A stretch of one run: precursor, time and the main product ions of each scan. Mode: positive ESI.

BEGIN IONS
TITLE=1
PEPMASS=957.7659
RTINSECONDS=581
957.756 100
872.687 61
897.637 48
897.700 10
59.063 10
872.731 8
922.751 6
872.642 6
642.519 5
897.677 4
88.112 3
821.658 3
875.682 2
END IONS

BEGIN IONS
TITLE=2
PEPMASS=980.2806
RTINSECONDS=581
980.271 100
281.054 21
963.716 20
355.069 17
429.100 13
897.689 12
503.096 12
963.264 7
369.116 6
266.996 5
963.777 2
821.668 2
655.487 2
147.062 1
END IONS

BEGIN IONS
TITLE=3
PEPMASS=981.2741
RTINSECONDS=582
963.708 100
981.286 84
964.728 33
963.753 31
898.687 26
655.506 16
341.023 16
282.056 10
355.069 4
END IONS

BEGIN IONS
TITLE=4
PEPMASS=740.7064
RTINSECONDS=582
495.441 100
467.411 96
523.476 83
551.504 20
439.377 10
211.204 3
183.178 2
137.139 2
END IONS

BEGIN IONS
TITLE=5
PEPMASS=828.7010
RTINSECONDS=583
828.706 100
746.625 10
507.442 9
531.417 6
561.486 4
769.490 4
573.490 3
533.457 3
509.458 2
601.522 2
530.537 1
299.254 1
236.236 1
575.513 1
571.464 1
530.520 1
END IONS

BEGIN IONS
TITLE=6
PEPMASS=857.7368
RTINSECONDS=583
857.728 100
545.475 6
821.659 4
822.596 2
762.497 2
59.062 2
184.066 1
560.478 1
59.069 1
END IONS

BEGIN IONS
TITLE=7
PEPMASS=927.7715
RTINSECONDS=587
927.779 100
102.129 3
867.552 3
184.076 2
59.063 2
548.541 1
547.470 1
873.714 1
101.122 1
END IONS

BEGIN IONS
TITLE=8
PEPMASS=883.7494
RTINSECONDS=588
883.742 100
798.667 18
59.064 4
798.692 2
59.070 1
END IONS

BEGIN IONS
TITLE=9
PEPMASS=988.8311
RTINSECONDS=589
988.826 100
907.516 11
88.114 11
824.683 9
823.634 2
88.079 1
END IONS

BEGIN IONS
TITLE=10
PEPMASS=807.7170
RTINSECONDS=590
575.494 100
184.074 93
552.505 46
508.440 44
589.496 36
493.434 33
59.074 15
536.461 11
END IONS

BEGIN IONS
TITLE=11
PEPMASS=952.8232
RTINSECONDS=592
952.816 100
102.129 8
100.114 4
621.293 3
845.567 2
101.117 1
END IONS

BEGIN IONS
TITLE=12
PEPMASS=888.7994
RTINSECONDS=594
888.792 100
577.519 23
601.515 13
88.113 13
575.497 12
603.533 6
871.726 5
573.477 2
615.485 1
88.077 1
589.495 1
571.457 1
339.289 1
870.809 1
END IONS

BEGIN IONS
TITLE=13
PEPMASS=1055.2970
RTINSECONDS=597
1055.299 100
355.075 15
356.080 10
503.108 4
341.014 4
281.044 3
415.045 3
221.086 2
END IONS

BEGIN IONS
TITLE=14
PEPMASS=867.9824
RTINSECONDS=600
88.112 100
123.113 44
89.116 19
102.131 10
END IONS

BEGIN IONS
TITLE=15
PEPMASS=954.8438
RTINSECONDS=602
954.840 100
102.129 13
100.114 4
951.802 2
60.082 1
101.115 1
END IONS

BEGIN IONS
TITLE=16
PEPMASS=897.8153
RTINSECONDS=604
600.507 100
880.746 67
599.503 54
602.522 54
598.491 47
601.520 28
597.487 25
862.730 9
576.506 5
879.742 4
261.222 4
575.505 3
624.507 3
337.276 3
626.520 2
263.238 2
339.291 2
574.491 2
END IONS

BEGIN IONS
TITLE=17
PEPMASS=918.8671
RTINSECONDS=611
88.113 100
102.128 36
645.426 35
607.565 29
606.559 27
605.540 25
603.519 22
606.582 19
89.117 16
619.417 15
593.501 10
640.509 8
605.564 7
601.532 7
604.542 6
88.073 6
603.546 5
END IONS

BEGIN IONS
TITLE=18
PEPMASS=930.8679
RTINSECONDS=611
102.128 100
88.115 11
100.111 9
647.498 6
74.098 6
60.082 3
601.507 3
75.102 3
END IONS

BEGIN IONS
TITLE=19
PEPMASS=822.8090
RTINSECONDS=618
549.487 100
523.471 79
577.518 71
551.504 28
521.456 6
605.550 4
805.727 3
END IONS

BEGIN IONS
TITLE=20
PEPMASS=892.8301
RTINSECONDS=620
892.826 100
88.113 25
577.518 2
88.078 1
622.483 1
605.557 1
612.493 1
889.880 1
827.655 1
END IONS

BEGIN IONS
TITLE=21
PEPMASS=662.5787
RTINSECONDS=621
369.348 100
662.588 35
645.546 16
135.118 6
273.260 5
247.242 5
189.163 2
END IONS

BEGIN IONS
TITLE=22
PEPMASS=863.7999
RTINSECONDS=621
575.504 100
564.506 67
577.517 65
549.485 57
578.523 56
551.505 54
589.518 44
590.519 42
563.507 42
603.535 36
576.506 26
592.544 24
607.534 13
604.549 13
566.511 11
590.538 10
845.825 10
592.517 9
603.521 8
601.550 8
583.511 8
581.466 8
END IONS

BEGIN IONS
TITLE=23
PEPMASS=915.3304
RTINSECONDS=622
915.328 100
610.870 50
611.876 42
612.883 23
613.894 11
609.877 3
609.855 2
END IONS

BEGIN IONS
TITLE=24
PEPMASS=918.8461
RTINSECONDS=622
613.892 100
918.845 58
614.894 20
88.114 15
612.886 7
END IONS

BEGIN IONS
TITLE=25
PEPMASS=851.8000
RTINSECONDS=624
578.513 100
577.511 93
576.502 45
553.509 42
552.502 40
551.495 36
579.526 25
554.520 16
550.488 15
580.528 14
554.499 8
575.509 7
549.495 5
816.738 5
604.535 3
849.038 3
263.238 3
264.248 2
575.485 2
END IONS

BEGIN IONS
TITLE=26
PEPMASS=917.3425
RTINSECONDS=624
612.884 100
917.344 89
613.891 59
611.878 10
614.893 6
END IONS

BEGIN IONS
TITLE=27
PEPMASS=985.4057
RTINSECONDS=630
102.129 100
100.112 32
88.111 16
982.743 13
END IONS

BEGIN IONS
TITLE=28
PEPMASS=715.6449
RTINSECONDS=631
370.355 100
369.351 75
161.133 3
698.596 3
287.271 3
147.115 2
135.117 2
END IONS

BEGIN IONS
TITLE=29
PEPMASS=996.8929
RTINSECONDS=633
996.888 100
88.114 11
END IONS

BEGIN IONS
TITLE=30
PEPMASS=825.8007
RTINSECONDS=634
552.508 100
551.503 55
524.479 15
580.540 11
523.472 9
579.534 6
752.726 5
239.238 2
END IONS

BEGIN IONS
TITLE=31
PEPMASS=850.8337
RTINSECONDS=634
577.518 100
551.503 70
549.488 9
605.551 5
579.534 4
833.758 2
239.238 2
END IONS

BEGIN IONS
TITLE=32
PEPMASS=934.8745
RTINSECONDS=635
934.868 100
102.129 18
88.113 3
917.771 2
100.110 2
74.095 1
899.745 1
60.083 1
END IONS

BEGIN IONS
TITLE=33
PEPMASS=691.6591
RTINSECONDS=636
370.355 100
369.353 78
161.133 4
147.118 3
674.592 3
243.211 2
135.118 2
END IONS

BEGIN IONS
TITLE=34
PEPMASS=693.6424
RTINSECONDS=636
370.359 100
371.360 96
693.636 62
372.363 30
369.350 27
191.173 7
148.118 6
244.217 5
161.132 5
259.243 5
371.390 4
216.181 4
245.225 4
203.169 3
176.149 3
260.251 3
175.147 2
676.576 2
162.136 2
END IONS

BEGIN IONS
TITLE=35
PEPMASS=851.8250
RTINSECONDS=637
578.523 100
552.509 65
551.504 34
577.522 27
550.493 7
580.537 6
606.555 4
549.490 4
579.533 3
605.549 2
239.238 2
END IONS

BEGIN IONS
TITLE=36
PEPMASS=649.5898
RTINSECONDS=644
649.593 100
562.406 15
369.350 13
361.310 12
373.310 4
88.113 3
347.293 2
355.332 2
313.293 2
81.071 2
401.332 1
360.166 1
161.136 1
443.377 1
219.215 1
259.248 1
369.326 1
369.390 1
335.295 1
313.276 1
277.215 1
203.184 1
END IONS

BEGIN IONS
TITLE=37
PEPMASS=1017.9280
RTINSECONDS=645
1017.936 100
369.353 40
883.760 11
859.761 6
649.573 6
935.788 3
935.808 3
247.238 3
102.128 2
313.292 2
957.710 2
551.477 1
121.100 1
81.073 1
957.659 1
END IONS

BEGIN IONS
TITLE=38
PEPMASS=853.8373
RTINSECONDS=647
580.538 100
552.506 59
579.535 50
551.501 35
608.567 3
END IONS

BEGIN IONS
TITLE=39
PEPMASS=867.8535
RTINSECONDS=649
580.538 100
579.534 58
END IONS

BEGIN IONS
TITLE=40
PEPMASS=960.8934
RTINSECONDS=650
960.886 100
737.633 14
943.804 13
737.662 5
925.760 5
100.115 4
673.518 4
415.357 4
943.854 2
925.794 2
659.600 2
74.097 1
936.819 1
875.781 1
151.076 1
END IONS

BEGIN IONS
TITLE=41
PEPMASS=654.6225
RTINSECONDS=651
369.353 100
367.333 14
487.328 13
215.170 9
102.125 7
161.134 6
243.204 5
189.161 4
END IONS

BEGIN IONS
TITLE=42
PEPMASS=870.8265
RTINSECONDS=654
870.827 100
582.544 60
581.538 50
583.548 37
579.539 23
580.541 14
573.486 8
783.558 4
783.588 3
599.472 2
575.507 2
571.680 2
END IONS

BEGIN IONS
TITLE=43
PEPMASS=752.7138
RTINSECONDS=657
752.703 100
102.130 61
88.114 43
369.358 32
313.271 29
102.098 28
100.117 9
END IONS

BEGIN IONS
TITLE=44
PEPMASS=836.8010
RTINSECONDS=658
577.524 100
563.555 63
563.527 57
537.504 41
184.070 36
819.793 24
591.542 16
549.510 16
777.570 14
563.505 12
537.527 10
819.765 10
185.073 7
END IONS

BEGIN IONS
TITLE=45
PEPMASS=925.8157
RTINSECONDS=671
925.820 100
604.525 4
669.577 1
551.482 1
END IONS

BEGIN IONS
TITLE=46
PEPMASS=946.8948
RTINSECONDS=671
649.615 100
673.613 91
575.503 78
647.593 72
603.533 41
645.581 22
589.523 16
577.520 15
661.614 13
561.493 12
659.604 11
645.610 8
263.237 8
605.543 8
617.564 8
701.629 7
659.574 4
943.858 4
675.652 3
631.575 3
END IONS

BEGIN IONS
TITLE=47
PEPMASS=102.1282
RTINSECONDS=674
102.130 100
60.084 18
60.048 12
58.068 3
57.069 2
74.099 1
72.084 1
END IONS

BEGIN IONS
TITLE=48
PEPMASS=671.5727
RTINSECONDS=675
671.575 100
370.354 45
369.358 25
369.345 4
161.135 3
123.122 2
303.235 1
END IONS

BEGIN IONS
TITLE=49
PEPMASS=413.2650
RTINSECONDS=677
413.271 100
301.149 10
301.129 2
END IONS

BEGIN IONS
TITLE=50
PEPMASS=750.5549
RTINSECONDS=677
750.564 100
88.112 10
88.116 4
END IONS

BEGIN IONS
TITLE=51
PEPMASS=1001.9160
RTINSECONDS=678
1001.921 100
704.666 6
702.637 3
604.566 3
END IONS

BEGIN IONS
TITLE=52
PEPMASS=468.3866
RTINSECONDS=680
468.391 100
283.178 43
451.357 13
102.124 4
177.109 3
89.062 1
END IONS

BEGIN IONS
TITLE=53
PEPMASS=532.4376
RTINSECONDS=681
515.411 100
329.214 31
532.435 23
515.351 19
143.015 18
403.236 11
447.218 6
133.088 6
88.113 5
165.088 5
89.060 4
233.190 3
515.496 3
515.367 3
115.025 3
END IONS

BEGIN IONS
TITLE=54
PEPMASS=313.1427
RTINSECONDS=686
149.024 100
205.087 45
313.138 30
91.055 24
269.036 23
105.030 23
91.063 16
296.191 5
END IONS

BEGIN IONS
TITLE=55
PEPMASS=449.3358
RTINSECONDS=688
449.340 100
59.065 15
59.060 7
328.919 5
224.892 3
88.114 3
END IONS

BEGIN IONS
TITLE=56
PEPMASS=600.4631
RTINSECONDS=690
600.469 100
415.252 17
383.315 3
177.112 3
133.088 2
89.061 1
END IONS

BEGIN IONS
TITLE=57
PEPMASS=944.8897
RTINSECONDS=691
645.621 100
647.637 94
671.571 28
927.875 26
601.519 20
575.499 17
671.635 15
369.345 14
673.656 14
927.910 13
603.540 7
927.837 7
686.619 6
645.655 5
671.601 4
671.537 3
645.540 3
88.110 3
601.490 3
263.238 3
END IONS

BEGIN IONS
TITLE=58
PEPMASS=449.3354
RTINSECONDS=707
59.063 100
END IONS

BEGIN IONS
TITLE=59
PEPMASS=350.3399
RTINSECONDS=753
350.343 100
297.922 13
332.993 11
315.931 11
98.985 5
88.114 4
332.966 3
315.917 3
255.904 3
332.943 2
END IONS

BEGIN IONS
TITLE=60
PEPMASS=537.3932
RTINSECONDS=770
537.394 100
520.133 7
281.053 5
282.044 3
504.109 2
282.057 2
88.113 1
END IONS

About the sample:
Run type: pooled QC
Method: positive mode
Data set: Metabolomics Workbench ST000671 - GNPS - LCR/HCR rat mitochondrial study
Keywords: Metabolomics Workbench, ST000671, MS analysis
Accession: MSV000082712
